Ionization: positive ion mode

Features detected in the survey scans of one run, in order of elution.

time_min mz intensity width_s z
14.33 115.960 1.3e1 7 -
14.33 450.408 1.2e1 4 -
14.35 440.428 1.4e1 5 -
14.36 142.991 2.3e1 4 -
14.37 482.448 2.1e1 4 -
14.37 490.430 2.0e1 5 -
14.38 452.427 3.2e1 6 -
14.38 481.437 1.7e1 4 -
14.38 588.578 1.7e1 5 -
14.38 638.643 1.8e1 4 -
14.39 140.991 5.6e1 4 -
14.40 101.072 4.4e1 5 -
14.40 504.445 2.3e1 8 -
14.40 188.985 1.3e1 4 -
14.41 566.545 3.2e1 9 -
14.41 610.630 2.1e1 2 -
14.41 158.963 2.1e1 3 -
14.41 101.506 1.3e1 4 -
14.42 604.550 2.0e1 3 -
14.43 518.435 1.7e1 6 -
14.43 493.449 1.6e1 7 -
14.43 400.308 1.2e1 5 -
14.43 186.981 7.8e1 3 -
14.43 100.015 2.0e1 8 -
14.43 542.547 1.3e1 4 -
14.44 113.969 1.8e1 7 -
14.45 145.957 3.3e1 7 -
14.45 676.659 1.7e1 6 -
14.45 149.987 6.1e0 4 -
14.46 114.017 1.5e1 13 -
14.46 502.418 1.1e1 7 -
14.47 496.475 3.4e1 4 -
14.47 470.457 1.9e1 5 -
14.48 142.989 2.9e1 11 -
14.48 165.993 1.9e1 5 -
14.49 195.993 1.8e1 4 -
14.49 172.993 1.0e1 3 -
14.49 111.521 7.8e1 26 -
14.49 480.449 4.3e1 6 -
14.49 243.885 3.8e1 7 -
14.49 586.553 2.2e1 4 -
14.50 140.993 4.7e1 4 -
14.50 101.507 1.4e1 4 -
14.50 282.941 1.0e1 5 -
14.51 492.457 4.1e1 9 -
14.51 621.613 1.6e1 4 -
14.52 113.021 3.7e1 5 -
14.53 112.516 5.0e1 5 -
14.53 313.910 1.8e1 5 -
14.55 581.573 2.1e1 5 -
14.55 642.593 1.6e1 4 -
14.56 139.986 4.9e1 4 -
14.56 110.019 4.7e1 14 -
14.57 480.444 3.8e1 4 -
14.58 566.549 4.6e1 5 -
14.58 113.958 1.1e1 5 -
14.60 145.952 3.6e1 5 -
14.60 113.033 1.5e1 4 -
14.60 521.460 1.1e1 5 -
14.60 508.480 5.2e1 5 -
14.60 112.518 4.7e1 8 -
14.60 524.509 4.2e1 5 -
14.61 100.508 5.4e1 5 -
14.61 606.573 3.3e1 4 -
14.61 572.504 2.0e1 3 -
14.61 469.448 2.0e1 7 -
14.61 493.436 1.2e1 3 -
14.62 550.550 4.1e1 8 -
14.62 591.559 1.8e1 7 -
14.63 576.526 3.8e1 5 -
14.64 570.490 1.7e1 6 -
14.65 653.695 9.4e0 7 -
14.66 637.319 4.8e1 4 -
14.66 144.994 2.4e1 9 -
14.66 612.536 1.7e1 4 -
14.67 141.973 6.4e1 5 -
14.67 113.019 3.9e1 5 -
14.67 535.505 2.1e1 4 -
14.68 188.976 1.5e1 5 -
14.70 142.988 3.2e1 3 -
14.71 552.543 4.6e1 7 -
14.71 581.580 2.4e1 5 -
14.72 590.539 4.5e1 4 -
14.72 114.017 1.9e1 3 -
14.73 139.991 6.5e1 9 -
14.73 146.969 1.2e1 4 -
14.74 158.966 2.7e1 7 -
14.75 143.960 7.0e1 4 -
14.75 113.016 4.6e1 5 -
14.75 442.451 1.7e1 5 -
14.76 490.455 2.9e1 6 -
14.76 662.655 2.4e1 4 -
14.76 516.439 2.2e1 4 -
14.76 522.502 7.5e1 4 -
14.76 566.565 6.1e1 5 -
14.76 580.560 5.0e1 5 -
14.76 656.606 2.5e1 4 -
14.76 472.484 2.0e1 6 -
14.76 659.676 1.3e1 3 -
14.77 224.984 2.8e1 3 -
14.77 664.686 2.6e1 5 -
14.77 614.508 1.5e1 4 -
14.78 101.016 1.0e1 4 -
14.79 143.958 8.5e1 5 -
14.79 534.504 6.6e1 3 -
14.80 101.071 5.8e1 25 -
14.80 532.479 5.1e1 4 -
14.81 620.596 4.6e1 4 -
14.81 661.640 2.6e1 9 -
14.81 186.980 8.9e1 4 -
14.81 537.516 2.9e1 5 -
14.82 111.520 7.9e1 11 -
14.82 525.481 2.4e1 4 -
14.82 614.587 1.9e1 4 -
14.83 604.571 5.6e1 10 -
14.83 576.534 5.2e1 4 -
14.83 646.624 4.8e1 4 -
14.83 654.642 2.0e1 2 -
14.83 531.445 2.0e1 4 -
14.84 498.495 4.2e1 3 -
14.84 642.594 2.7e1 7 -
14.84 612.584 1.7e1 4 -
14.86 518.446 3.7e1 3 -
14.86 499.523 1.7e1 4 -
14.87 482.470 5.9e1 6 -
14.87 668.619 2.3e1 3 -
14.87 663.675 2.3e1 5 -
14.87 100.008 2.2e1 3 -
14.87 520.489 7.4e1 7 -
14.87 510.495 7.3e1 4 -
14.87 141.964 7.2e1 5 -
14.87 658.635 2.6e1 4 -
14.87 428.408 1.2e1 4 -
14.88 506.474 6.5e1 4 -
14.88 112.517 5.4e1 12 -
14.88 495.474 2.9e1 4 -
14.89 532.479 6.2e1 6 -
14.91 602.573 4.4e1 4 -
14.91 542.585 2.2e1 4 -
14.92 540.530 6.1e1 5 -
14.92 576.538 7.2e1 3 -
14.92 491.431 1.4e1 4 -
14.92 115.964 1.4e1 5 -
14.93 496.468 5.5e1 4 -
14.93 691.636 1.4e1 4 -
14.93 641.647 1.2e1 4 -
14.94 110.021 7.8e1 9 -
14.94 648.628 5.7e1 5 -
14.94 682.661 1.9e1 5 -
14.94 728.693 1.8e1 3 -
14.97 665.645 1.9e1 4 -
14.98 614.589 3.9e1 3 -
14.98 520.482 8.4e1 5 -
14.98 494.458 7.5e1 4 -
14.99 647.610 4.2e1 5 -
14.99 539.521 3.5e1 4 -
14.99 565.519 3.0e1 5 -
14.99 684.650 2.6e1 7 -
14.99 663.651 2.6e1 4 -
14.99 609.574 2.6e1 4 -
15.00 588.559 5.7e1 3 -
15.00 567.542 3.8e1 7 -
15.00 688.678 2.5e1 4 -
15.00 702.664 1.9e1 4 -
15.00 187.983 1.9e1 4 -
15.02 114.013 3.5e1 5 -
15.02 456.460 2.4e1 4 -
15.03 140.999 9.0e1 4 -
15.03 661.618 3.2e1 5 -
15.03 146.982 2.8e1 4 -
15.03 145.956 4.9e1 6 -
15.03 507.462 3.0e1 4 -
15.03 672.624 2.4e1 5 -
15.03 256.908 1.8e1 4 -
15.04 508.485 9.2e1 7 -
15.04 576.537 8.5e1 5 -
15.04 642.581 3.5e1 4 -
15.04 111.280 1.4e1 6 -
15.05 563.512 4.9e1 4 -
15.05 457.344 1.9e1 5 -
15.06 546.504 7.5e1 4 -
15.06 632.604 6.5e1 4 -
15.06 658.615 4.4e1 6 -
15.06 530.482 3.2e1 5 -
15.08 576.550 8.2e1 4 -
15.08 506.468 7.8e1 12 -
15.08 686.649 2.7e1 5 -
15.08 110.962 1.3e1 3 -
15.09 646.620 6.2e1 5 -
15.09 466.441 3.5e1 4 -
15.09 600.559 4.4e1 4 -
15.09 535.489 4.1e1 7 -
15.09 684.619 2.1e1 5 -
15.09 102.090 1.5e1 4 -
15.10 538.517 9.0e1 3 -
15.10 498.495 6.8e1 5 -
15.11 480.453 6.3e1 7 -
15.11 468.440 5.6e1 5 -
15.11 619.605 3.8e1 6 -
15.11 158.967 3.5e1 8 -
